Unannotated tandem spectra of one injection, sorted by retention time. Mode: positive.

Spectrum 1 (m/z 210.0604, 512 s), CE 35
174.985 <6>  192.925 <100>

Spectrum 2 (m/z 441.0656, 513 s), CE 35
307.103 <6>  317.199 <9>  334.982 <29>  344.003 <26>  378.799 <19>  404.911 <5>  422.964 <100>  423.716 <41>

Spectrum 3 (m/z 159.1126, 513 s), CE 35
97.108 <7>  113.089 <4>  131.121 <8>  141.114 <100>  142.112 <24>  150.134 <9>

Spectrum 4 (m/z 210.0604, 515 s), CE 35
175.060 <6>  192.994 <100>

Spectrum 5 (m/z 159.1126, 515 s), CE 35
72.028 <4>  97.036 <11>  117.140 <7>  118.079 <4>  131.078 <8>  141.021 <100>  142.090 <24>  150.063 <9>

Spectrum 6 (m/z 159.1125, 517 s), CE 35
97.075 <9>  116.913 <8>  118.139 <5>  131.157 <5>  141.092 <100>  142.182 <31>  149.961 <11>

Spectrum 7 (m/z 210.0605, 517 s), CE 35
175.015 <6>  192.938 <100>

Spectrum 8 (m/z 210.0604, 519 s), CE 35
175.101 <6>  192.905 <100>

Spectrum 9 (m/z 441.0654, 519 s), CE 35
302.154 <8>  312.064 <4>  333.102 <4>  334.920 <22>  343.770 <28>  378.952 <9>  394.319 <4>  404.952 <10>  422.902 <100>  423.890 <42>

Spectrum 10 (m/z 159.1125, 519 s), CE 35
97.080 <12>  103.107 <5>  131.172 <6>  141.045 <100>  142.081 <28>  150.019 <11>

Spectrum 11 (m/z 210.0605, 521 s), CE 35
175.069 <7>  192.894 <100>

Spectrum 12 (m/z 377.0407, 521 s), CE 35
307.991 <31>  308.960 <100>

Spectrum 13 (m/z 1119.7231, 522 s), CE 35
1061.831 <100>

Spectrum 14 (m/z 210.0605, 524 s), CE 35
175.051 <6>  192.915 <100>

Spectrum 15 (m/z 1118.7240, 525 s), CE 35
1100.648 <100>

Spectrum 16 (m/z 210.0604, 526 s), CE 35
175.014 <6>  192.904 <100>

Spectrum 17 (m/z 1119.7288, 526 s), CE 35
1075.706 <69>  1087.285 <100>

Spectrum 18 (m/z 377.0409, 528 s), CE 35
307.977 <30>  308.977 <100>

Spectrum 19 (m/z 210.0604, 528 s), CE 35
174.995 <6>  192.930 <100>

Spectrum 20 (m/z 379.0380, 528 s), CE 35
309.985 <32>  311.061 <100>

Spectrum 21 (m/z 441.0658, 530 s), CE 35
273.052 <10>  290.874 <4>  307.369 <5>  312.024 <4>  335.002 <18>  343.901 <26>  378.912 <6>  405.110 <11>  423.018 <100>  423.724 <22>

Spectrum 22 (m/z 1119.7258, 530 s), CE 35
682.581 <100>

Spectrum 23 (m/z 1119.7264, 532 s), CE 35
544.577 <92>  609.370 <77>  681.454 <100>  1091.818 <65>

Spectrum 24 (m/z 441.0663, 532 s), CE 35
307.175 <12>  335.020 <34>  343.205 <10>  343.917 <37>  378.825 <17>  396.974 <7>  405.023 <8>  420.852 <8>  422.849 <73>  423.747 <100>

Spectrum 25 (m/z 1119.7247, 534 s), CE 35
666.377 <64>  676.878 <100>  833.582 <98>

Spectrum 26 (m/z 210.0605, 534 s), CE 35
175.099 <6>  192.863 <100>

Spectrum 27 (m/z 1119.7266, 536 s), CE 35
910.425 <100>  1008.315 <69>

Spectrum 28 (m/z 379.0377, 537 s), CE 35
310.009 <29>  310.988 <100>

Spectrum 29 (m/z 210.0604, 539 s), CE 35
174.999 <6>  192.891 <100>

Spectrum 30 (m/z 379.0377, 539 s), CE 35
310.150 <45>  311.008 <100>

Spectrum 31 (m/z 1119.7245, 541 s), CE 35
779.598 <35>  850.315 <77>  988.156 <20>  1047.624 <95>  1061.751 <100>

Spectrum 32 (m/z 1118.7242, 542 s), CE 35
1090.359 <100>

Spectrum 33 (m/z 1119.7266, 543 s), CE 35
639.497 <40>  1008.442 <93>  1093.012 <100>

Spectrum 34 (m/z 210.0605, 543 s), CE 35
175.065 <6>  192.892 <100>

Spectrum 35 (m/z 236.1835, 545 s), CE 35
87.107 <100>

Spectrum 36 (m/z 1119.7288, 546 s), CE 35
486.252 <100>

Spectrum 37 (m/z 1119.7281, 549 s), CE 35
819.516 <100>  948.647 <100>  1091.566 <60>

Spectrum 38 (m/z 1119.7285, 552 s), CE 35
963.584 <100>  1101.152 <35>

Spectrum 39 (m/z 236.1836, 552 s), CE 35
86.123 <100>  87.219 <62>

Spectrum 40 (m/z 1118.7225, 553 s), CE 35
837.026 <100>

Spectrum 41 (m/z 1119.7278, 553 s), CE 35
1100.830 <100>

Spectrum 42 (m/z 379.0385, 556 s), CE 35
309.997 <29>  310.965 <100>

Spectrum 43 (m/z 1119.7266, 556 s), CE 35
1101.794 <100>

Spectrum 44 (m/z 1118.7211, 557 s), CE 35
810.464 <100>

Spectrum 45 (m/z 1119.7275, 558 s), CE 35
906.166 <100>

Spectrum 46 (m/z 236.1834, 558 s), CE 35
86.121 <100>  87.154 <59>

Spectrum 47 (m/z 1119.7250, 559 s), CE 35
609.518 <29>  1005.176 <32>  1008.951 <100>  1101.035 <35>

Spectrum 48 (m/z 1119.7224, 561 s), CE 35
1006.823 <40>  1075.979 <100>  1087.990 <46>

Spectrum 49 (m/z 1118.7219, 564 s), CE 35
1100.552 <100>

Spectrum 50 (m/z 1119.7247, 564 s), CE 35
706.218 <100>  1010.010 <78>

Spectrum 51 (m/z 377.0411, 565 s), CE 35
308.143 <44>  309.027 <100>

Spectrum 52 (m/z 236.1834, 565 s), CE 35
152.173 <13>  156.890 <11>  179.211 <63>  180.101 <93>  190.107 <10>  195.196 <18>  201.230 <7>  208.245 <31>  218.204 <100>  218.851 <24>

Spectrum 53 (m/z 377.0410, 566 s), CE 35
308.037 <39>  308.988 <100>

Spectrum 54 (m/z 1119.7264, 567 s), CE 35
458.039 <58>  817.597 <88>  996.743 <100>

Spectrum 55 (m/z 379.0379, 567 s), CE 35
310.009 <32>  310.998 <100>

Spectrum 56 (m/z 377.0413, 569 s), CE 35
308.055 <40>  308.996 <100>

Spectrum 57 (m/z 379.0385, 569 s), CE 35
309.990 <30>  310.991 <100>

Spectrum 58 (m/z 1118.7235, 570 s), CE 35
488.540 <100>

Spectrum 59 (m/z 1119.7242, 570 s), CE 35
444.063 <30>  602.296 <39>  787.612 <100>  1091.640 <63>

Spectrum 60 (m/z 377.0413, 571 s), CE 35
308.066 <37>  308.984 <100>

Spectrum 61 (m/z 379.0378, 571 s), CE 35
309.973 <32>  310.969 <100>

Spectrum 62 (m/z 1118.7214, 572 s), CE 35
682.461 <100>

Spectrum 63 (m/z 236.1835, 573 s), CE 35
87.123 <100>

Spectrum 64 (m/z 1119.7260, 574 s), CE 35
1088.590 <100>  1089.298 <30>

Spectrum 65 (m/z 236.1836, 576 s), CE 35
84.113 <7>  133.012 <12>  159.132 <25>  166.175 <100>  176.133 <17>  180.125 <27>  195.083 <7>  209.227 <6>  218.189 <11>  219.241 <12>

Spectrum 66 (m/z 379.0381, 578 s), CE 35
310.005 <29>  310.972 <100>

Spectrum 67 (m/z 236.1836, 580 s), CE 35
151.014 <6>  159.113 <19>  166.213 <100>  176.152 <4>  190.227 <4>  208.260 <11>  218.030 <42>  219.133 <30>

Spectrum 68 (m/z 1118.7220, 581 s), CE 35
487.537 <100>

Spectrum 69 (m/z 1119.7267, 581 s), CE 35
689.615 <95>  1091.606 <100>

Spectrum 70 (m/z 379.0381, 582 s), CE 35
309.992 <31>  310.977 <100>

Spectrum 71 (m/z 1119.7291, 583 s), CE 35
798.416 <100>

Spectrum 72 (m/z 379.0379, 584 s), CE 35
309.976 <29>  310.950 <100>

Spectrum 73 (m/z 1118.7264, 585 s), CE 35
675.085 <100>

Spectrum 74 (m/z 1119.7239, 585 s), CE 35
695.968 <100>  814.101 <41>  927.279 <25>  942.630 <17>  1055.786 <15>

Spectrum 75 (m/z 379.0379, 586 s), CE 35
309.996 <32>  310.961 <100>

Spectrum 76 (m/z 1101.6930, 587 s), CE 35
339.177 <7>  485.219 <18>  486.226 <10>  607.351 <12>  647.303 <33>  665.313 <100>  891.421 <7>  970.359 <7>  1043.409 <18>  1083.513 <28>

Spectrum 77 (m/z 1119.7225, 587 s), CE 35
1073.857 <100>

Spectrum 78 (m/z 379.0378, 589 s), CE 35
310.024 <38>  310.989 <100>

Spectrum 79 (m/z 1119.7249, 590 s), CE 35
668.253 <100>  1005.790 <50>

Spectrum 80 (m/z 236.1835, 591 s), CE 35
159.106 <20>  166.131 <100>  172.172 <5>  176.093 <6>  180.126 <38>  190.059 <23>  204.009 <6>  208.220 <8>  212.980 <6>  218.218 <17>

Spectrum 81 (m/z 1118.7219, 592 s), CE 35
775.123 <96>  1087.146 <100>

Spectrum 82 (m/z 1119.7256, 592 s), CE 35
627.955 <100>

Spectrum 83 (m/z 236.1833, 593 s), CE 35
115.105 <8>  159.202 <13>  164.120 <14>  166.099 <100>  172.178 <6>  178.165 <5>  178.852 <4>  192.228 <4>  195.054 <15>  218.013 <61>

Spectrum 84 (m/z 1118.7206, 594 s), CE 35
616.545 <25>  891.977 <100>  1069.042 <42>  1100.831 <73>

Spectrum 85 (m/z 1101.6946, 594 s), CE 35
339.154 <6>  485.281 <18>  486.279 <9>  504.236 <6>  607.344 <10>  647.182 <29>  665.234 <100>  891.317 <7>  1043.368 <17>  1083.664 <29>

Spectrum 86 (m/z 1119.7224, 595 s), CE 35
1101.136 <100>

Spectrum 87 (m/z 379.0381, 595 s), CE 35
310.005 <31>  310.952 <100>

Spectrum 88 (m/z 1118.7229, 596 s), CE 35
765.257 <100>

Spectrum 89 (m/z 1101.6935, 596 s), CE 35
485.271 <19>  486.221 <8>  536.281 <5>  607.143 <13>  647.230 <32>  665.284 <100>  891.301 <7>  892.424 <7>  1043.364 <20>  1083.674 <27>

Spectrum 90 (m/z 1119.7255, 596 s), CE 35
920.041 <100>

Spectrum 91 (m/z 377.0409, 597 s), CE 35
307.996 <31>  308.996 <100>

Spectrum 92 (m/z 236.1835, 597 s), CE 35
130.046 <13>  152.124 <9>  159.130 <39>  166.122 <100>  179.086 <9>  180.172 <16>  192.060 <7>  215.907 <6>  217.965 <29>  218.949 <41>

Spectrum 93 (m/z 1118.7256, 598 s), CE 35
581.406 <51>  693.850 <100>

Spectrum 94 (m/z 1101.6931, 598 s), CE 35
339.146 <6>  485.283 <17>  486.356 <7>  607.277 <9>  647.268 <31>  665.305 <100>  891.455 <7>  892.422 <6>  1043.529 <23>  1083.582 <28>

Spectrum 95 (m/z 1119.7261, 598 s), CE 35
649.557 <93>  776.075 <100>  877.774 <45>

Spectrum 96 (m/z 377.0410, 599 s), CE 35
307.975 <33>  308.955 <100>

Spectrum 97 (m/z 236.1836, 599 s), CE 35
163.202 <19>  164.125 <7>  166.121 <100>  177.145 <6>  190.069 <20>  191.145 <13>  192.083 <28>  208.114 <20>  218.079 <27>  219.005 <30>

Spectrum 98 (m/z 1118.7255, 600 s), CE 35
663.085 <29>  681.188 <100>  761.459 <35>

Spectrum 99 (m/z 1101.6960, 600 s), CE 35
485.295 <18>  486.254 <9>  607.387 <10>  647.341 <29>  665.276 <100>  891.365 <7>  892.481 <6>  970.543 <8>  1043.332 <17>  1083.567 <29>

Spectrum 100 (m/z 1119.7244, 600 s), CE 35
459.930 <100>  863.987 <44>  1101.369 <19>

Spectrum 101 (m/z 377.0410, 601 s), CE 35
307.913 <31>  308.927 <100>

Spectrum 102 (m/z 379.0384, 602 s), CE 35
310.010 <29>  310.979 <100>

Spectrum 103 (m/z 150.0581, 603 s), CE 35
104.156 <33>  133.065 <100>

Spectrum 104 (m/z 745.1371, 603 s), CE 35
308.156 <99>  621.954 <8>  664.699 <100>

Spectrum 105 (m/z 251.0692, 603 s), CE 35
122.094 <100>  130.131 <13>  233.083 <8>  234.037 <20>

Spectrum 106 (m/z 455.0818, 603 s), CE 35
329.222 <13>  334.095 <100>  340.206 <14>  358.228 <8>  380.140 <10>  382.120 <7>  412.765 <9>  413.773 <88>  437.152 <57>  437.838 <66>

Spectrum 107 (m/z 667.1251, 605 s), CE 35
210.140 <47>  229.193 <33>  255.905 <32>  339.388 <40>  487.366 <31>  505.199 <53>  527.311 <28>  544.937 <31>  608.458 <31>  648.516 <100>

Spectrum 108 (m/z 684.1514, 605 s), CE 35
325.021 <33>  341.077 <87>  359.079 <8>  429.125 <48>  442.002 <8>  474.860 <51>  476.199 <19>  563.932 <54>  564.634 <100>  608.519 <9>

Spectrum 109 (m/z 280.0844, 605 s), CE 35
118.158 <100>  244.196 <6>  262.029 <7>  265.062 <5>

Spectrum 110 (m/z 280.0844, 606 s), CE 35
118.031 <100>  205.761 <7>  243.985 <13>  249.002 <6>  262.212 <7>  265.162 <7>

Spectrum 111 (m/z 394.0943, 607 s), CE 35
195.974 <18>  269.867 <22>  280.273 <16>  312.123 <23>  325.921 <18>  347.957 <28>  349.898 <100>  363.383 <20>  375.832 <67>  376.830 <28>

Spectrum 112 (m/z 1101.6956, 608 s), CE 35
485.235 <17>  486.200 <6>  607.459 <7>  647.318 <24>  665.322 <100>  891.334 <7>  892.464 <8>  970.413 <5>  1043.363 <20>  1083.497 <29>

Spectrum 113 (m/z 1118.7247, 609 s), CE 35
500.593 <100>  988.311 <57>

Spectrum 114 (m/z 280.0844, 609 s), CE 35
118.084 <100>  206.178 <6>  244.112 <17>  249.198 <7>  262.276 <6>  265.107 <7>

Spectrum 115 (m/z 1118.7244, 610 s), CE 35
1091.332 <100>

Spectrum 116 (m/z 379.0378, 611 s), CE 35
309.974 <30>  310.958 <100>

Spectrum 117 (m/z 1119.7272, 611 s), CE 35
1076.904 <100>

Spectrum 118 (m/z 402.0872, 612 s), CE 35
154.040 <28>  223.138 <62>  269.257 <100>  273.165 <54>  304.174 <26>  366.313 <35>  385.299 <14>

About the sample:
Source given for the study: Brassica oleracea var. capitata
Mass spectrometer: LTQ-FT (Thermo Fisher Scientific)
Sample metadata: tissue: leaf; cultivar: Satsuki Jouou; organism: Brassica oleracea var. capitata
Title: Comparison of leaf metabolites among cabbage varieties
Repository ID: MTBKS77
